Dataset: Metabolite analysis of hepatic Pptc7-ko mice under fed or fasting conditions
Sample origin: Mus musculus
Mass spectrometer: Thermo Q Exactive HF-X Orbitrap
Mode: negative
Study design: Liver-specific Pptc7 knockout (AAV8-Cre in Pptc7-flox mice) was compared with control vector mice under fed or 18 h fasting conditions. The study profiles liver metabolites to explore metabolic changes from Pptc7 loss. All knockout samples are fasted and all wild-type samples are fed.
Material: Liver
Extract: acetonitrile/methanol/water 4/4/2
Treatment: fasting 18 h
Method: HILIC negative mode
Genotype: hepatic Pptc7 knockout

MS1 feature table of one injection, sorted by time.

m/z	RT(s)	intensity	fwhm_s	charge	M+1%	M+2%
140.9076	501	1.5e6	5	-	-	-
99.0078	501	1.3e6	6	-	-	-
374.2451	501	5.6e5	33	-	-	-
187.0971	502	3.2e6	4	1	10	-
288.0767	502	2.7e6	5	1	12	-
210.9313	502	1.2e6	7	-	-	-
294.0938	502	1.0e6	5	1	9	-
286.9121	502	1.0e6	7	-	-	-
370.0798	502	6.9e5	6	-	-	-
378.1208	502	6.1e5	4	-	-	-
228.0642	502	6.0e5	5	-	-	-
226.0751	503	3.3e6	4	-	-	-
208.9343	503	3.2e6	5	-	-	-
283.1641	503	3.0e6	4	1	13	-
215.0647	503	2.0e6	5	1	9	-
272.0992	503	1.8e6	5	1	18	14
188.0455	503	1.2e6	5	1	8	36
130.9563	503	1.1e6	4	-	-	-
359.1502	503	1.0e6	4	1	14	-
131.0839	503	1.0e6	4	-	-	-
304.0527	503	9.2e5	4	-	-	-
343.1726	503	5.8e5	4	1	29	-
296.6172	503	7.8e5	4	2	29	-
99.0078	504	1.1e6	3	-	-	-
140.9850	505	8.8e5	6	-	-	-
140.9863	508	8.9e5	4	-	-	-
188.0924	508	7.9e5	12	1	10	-
98.9481	509	9.3e5	5	-	-	-
124.0065	509	2.6e6	2	-	-	-
124.0013	509	1.1e6	2	-	-	-
218.1031	511	1.4e6	4	1	9	-
285.0857	511	1.2e6	5	1	14	-
116.0496	512	6.4e5	5	-	-	-
282.0845	512	2.7e6	5	1	10	-
296.6170	512	1.4e6	6	2	24	-
84.9502	513	1.3e6	22	-	-	-
131.0341	514	9.4e5	4	-	-	-
98.9481	514	8.9e5	13	-	-	-
129.9900	515	2.1e6	4	-	-	-
130.1814	515	1.5e6	4	1	9	-
